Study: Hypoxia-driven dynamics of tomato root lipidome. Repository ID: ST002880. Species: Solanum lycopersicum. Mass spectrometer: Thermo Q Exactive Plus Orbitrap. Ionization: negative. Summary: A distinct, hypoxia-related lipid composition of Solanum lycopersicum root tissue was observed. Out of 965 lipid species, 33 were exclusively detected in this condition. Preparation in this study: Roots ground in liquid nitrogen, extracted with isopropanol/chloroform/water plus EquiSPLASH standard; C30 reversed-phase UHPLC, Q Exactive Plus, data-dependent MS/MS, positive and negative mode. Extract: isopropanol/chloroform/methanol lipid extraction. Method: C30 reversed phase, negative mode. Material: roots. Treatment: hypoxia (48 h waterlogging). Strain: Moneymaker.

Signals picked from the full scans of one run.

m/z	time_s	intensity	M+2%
178.9770	4	3.6e5	-
154.9732	4	3.3e5	-
159.8929	4	1.3e5	-
293.1761	8	3.8e5	-
197.8073	8	2.2e5	-
144.9770	8	1.8e5	-
195.8103	8	1.5e5	-
247.8797	8	1.5e5	-
231.8846	8	6.4e4	-
117.9178	10	4.0e5	-
371.8860	10	1.3e5	-
301.9042	10	5.6e4	-
303.8986	11	5.1e5	-
134.9206	11	1.2e5	-
197.8559	11	6.9e4	-
258.9009	12	5.1e5	-
417.8760	12	9.8e4	-
144.9796	12	7.3e4	-
215.8456	12	7.2e4	-
295.8669	15	6.2e4	-
197.8074	16	3.6e5	-
195.8102	16	2.8e5	-
207.8363	16	2.2e5	-
199.8045	16	1.9e5	-
319.8173	16	8.4e4	-
169.8626	16	6.7e4	-
112.9977	16	5.2e4	-
115.8794	19	8.4e4	-
289.8467	19	7.3e4	-
244.8487	19	1.2e5	-
205.8392	21	5.6e5	-
199.8044	21	5.1e5	-
207.8363	21	4.9e5	-
159.0653	21	3.9e5	-
170.8324	21	1.9e5	-
319.8173	21	1.7e5	-
201.1127	21	1.4e5	-
255.8223	21	1.1e5	-
257.8193	21	1.0e5	-
273.8274	21	9.4e4	-
234.8196	21	9.3e4	-
112.9978	21	9.3e4	-
169.8627	21	8.3e4	-
323.8114	21	7.0e4	-
160.8410	21	5.9e4	-
165.8365	21	5.8e4	-
157.8620	21	5.5e4	-
116.9237	22	6.0e4	-
259.9008	23	1.2e5	-
293.8700	24	1.5e5	-
144.9786	24	6.3e4	-
205.8392	28	4.2e5	-
199.8044	28	3.5e5	-
153.8676	28	1.4e5	-
321.8143	28	1.4e5	-
217.8652	28	1.2e5	-
172.8293	28	1.1e5	-
257.8192	28	1.0e5	-
255.8223	28	9.8e4	-
201.8016	28	8.9e4	-
155.8646	28	8.2e4	-
273.8274	28	6.8e4	-
207.8363	30	3.7e5	-
168.8354	30	1.2e5	-
209.8334	30	1.1e5	-
144.9283	31	6.9e4	-
100.9246	33	3.5e5	-
115.9155	33	8.8e4	-
115.9606	35	7.3e4	-
116.9238	35	5.6e4	-
115.9159	36	9.1e4	-
115.8797	36	8.1e4	-
100.9246	38	3.7e5	-
195.8102	39	4.7e5	-
205.8392	39	3.5e5	-
207.8363	39	3.1e5	-
199.8044	39	2.5e5	-
319.8172	39	8.8e4	-
321.8142	39	8.3e4	-
144.9165	39	7.5e4	-
209.8333	39	7.1e4	-
257.8192	39	7.0e4	-
201.8015	39	6.0e4	-
160.9345	42	1.3e5	-
343.8523	44	6.6e4	-
144.9284	44	6.5e4	-
144.9796	44	6.4e4	-
117.9350	46	4.5e5	-
100.9245	46	3.8e5	-
341.8574	46	1.8e5	-
196.9212	46	1.2e5	-
340.8598	46	7.9e4	-
342.8552	47	2.5e5	-
130.9278	47	2.1e5	-
148.9178	48	1.9e5	-
148.9380	48	8.8e4	-
151.9879	48	8.5e4	-
332.8267	48	7.8e4	-
117.9178	48	3.9e5	-
135.8936	49	5.5e5	-
165.8935	49	3.1e5	-
134.9206	49	1.3e5	-
132.8990	51	2.3e5	-
173.8682	51	1.9e5	-
384.7185	52	4.9e5	-
362.7916	52	4.8e5	-
384.9357	52	4.7e5	-
166.8597	52	4.7e5	-
228.8131	52	4.7e5	-
324.7628	52	4.7e5	-
382.8493	52	4.2e5	-
319.0674	52	4.2e5	-
199.0245	52	3.9e5	-
330.7540	52	3.8e5	-
132.8667	52	3.6e5	-
360.7946	52	3.4e5	-
659.2174	52	3.4e5	-
358.8433	52	3.1e5	-
213.9634	52	2.7e5	-
187.0242	52	2.7e5	-
427.1737	52	2.6e5	-
420.7503	52	2.5e5	-
242.0252	52	2.3e5	-
300.7491	52	2.3e5	-
374.1246	52	2.0e5	-
282.8242	52	1.9e5	-
213.0149	52	1.7e5	-
188.9148	52	1.6e5	-
129.8780	52	1.1e5	-
292.8069	54	5.6e5	-
421.0911	54	5.3e5	-
334.7917	54	5.2e5	-
217.0296	54	4.9e5	-
422.8369	54	4.8e5	-
432.8654	54	4.8e5	-
296.8010	54	4.8e5	-
372.8202	54	4.7e5	-
163.8393	54	4.6e5	-
364.0963	54	4.6e5	-
369.1325	54	4.5e5	-
404.7760	54	4.4e5	-
186.9175	54	4.4e5	-
370.8232	54	4.3e5	-
442.8941	54	4.3e5	-
348.8144	54	4.2e5	-
357.1222	54	4.1e5	-
232.8969	54	4.1e5	-
510.1539	54	4.1e5	-
400.6925	54	4.0e5	-
424.8339	54	3.9e5	-
358.0829	54	3.9e5	-
414.8049	54	3.7e5	-
386.7156	54	3.7e5	-
376.9038	54	3.6e5	-
465.1989	54	3.5e5	-
402.6893	54	3.3e5	-
127.0366	54	3.3e5	-
352.7628	54	3.3e5	-
214.8360	54	3.3e5	-
350.0980	54	3.0e5	-
288.7694	54	3.0e5	-
408.1597	54	3.0e5	-
474.1771	54	2.9e5	-
354.7598	54	2.9e5	-
440.8078	54	2.8e5	-
411.1432	54	2.7e5	-
472.7635	54	2.7e5	-
459.1643	54	2.7e5	-
350.7655	54	2.7e5	-
430.7785	54	2.7e5	-
300.8846	54	2.6e5	-
361.0700	54	2.6e5	-
402.7791	54	2.6e5	-
458.8681	54	2.6e5	-
340.7366	54	2.5e5	-
448.8396	54	2.5e5	-
394.7473	54	2.5e5	-
490.8243	54	2.4e5	-
555.1643	54	2.4e5	-
312.9932	54	2.4e5	-
450.8368	54	2.3e5	-
423.0889	54	2.3e5	-
482.7925	54	2.3e5	-
318.0904	54	2.3e5	-
458.6511	54	2.3e5	-
406.7732	54	2.3e5	-
434.8622	54	2.3e5	-
428.7819	54	2.2e5	-
377.1457	54	2.1e5	-
444.6742	54	2.1e5	-
463.1826	54	2.1e5	-
404.6867	54	2.1e5	-
338.8670	54	2.0e5	-
346.7280	54	1.9e5	-
623.2401	54	1.8e5	-
492.8215	54	1.7e5	-
422.7473	54	1.6e5	-
506.7979	54	1.5e5	-
120.9264	55	5.7e5	-
337.0780	55	5.4e5	-
